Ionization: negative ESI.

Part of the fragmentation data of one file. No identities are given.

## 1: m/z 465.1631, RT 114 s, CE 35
mass=221.084, height=100 | mass=222.088, height=6 | mass=422.051, height=4 | mass=334.064, height=3 |
mass=203.072, height=3

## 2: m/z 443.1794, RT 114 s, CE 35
mass=221.084, height=100 | mass=222.088, height=8

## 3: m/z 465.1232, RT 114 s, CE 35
mass=221.066, height=100 | mass=222.069, height=6 | mass=334.035, height=4 | mass=422.015, height=3 |
mass=203.055, height=3

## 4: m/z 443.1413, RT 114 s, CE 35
mass=221.066, height=100 | mass=222.070, height=7 | mass=301.056, height=6 | mass=312.100, height=5 |
mass=399.131, height=5 | mass=343.052, height=3 | mass=425.037, height=3 | mass=424.940, height=3 |
mass=426.127, height=2 | mass=324.094, height=2

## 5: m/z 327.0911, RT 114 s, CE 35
mass=151.042, height=100 | mass=193.056, height=38 | mass=283.097, height=19 | mass=175.043, height=8 |
mass=267.020, height=6 | mass=309.078, height=6 | mass=113.036, height=5 | mass=283.002, height=5 |
mass=251.068, height=5 | mass=308.931, height=4

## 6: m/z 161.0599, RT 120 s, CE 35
mass=99.053, height=100 | mass=101.033, height=18 | mass=57.039, height=16 | mass=143.048, height=3 |
mass=116.045, height=3

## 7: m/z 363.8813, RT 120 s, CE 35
mass=319.889, height=100 | mass=275.901, height=52 | mass=346.015, height=14 | mass=344.020, height=9 |
mass=231.911, height=8 | mass=320.893, height=5 | mass=347.136, height=5 | mass=233.034, height=5 |
mass=292.925, height=5 | mass=199.109, height=4

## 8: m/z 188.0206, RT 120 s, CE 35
mass=108.021, height=100 | mass=81.004, height=4

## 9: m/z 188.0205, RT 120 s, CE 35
mass=108.056, height=100 | mass=80.973, height=4 | mass=79.965, height=3

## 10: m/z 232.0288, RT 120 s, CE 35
mass=152.077, height=100

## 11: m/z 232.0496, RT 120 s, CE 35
mass=152.085, height=100 | mass=79.964, height=7 | mass=80.971, height=6 | mass=153.088, height=5 |
mass=144.922, height=2

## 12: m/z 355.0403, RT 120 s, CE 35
mass=287.052, height=100 | mass=241.976, height=43 | mass=265.044, height=34 | mass=311.049, height=19 |
mass=288.055, height=10 | mass=311.918, height=7 | mass=337.078, height=7 | mass=250.931, height=4 |
mass=267.928, height=3 | mass=296.982, height=3
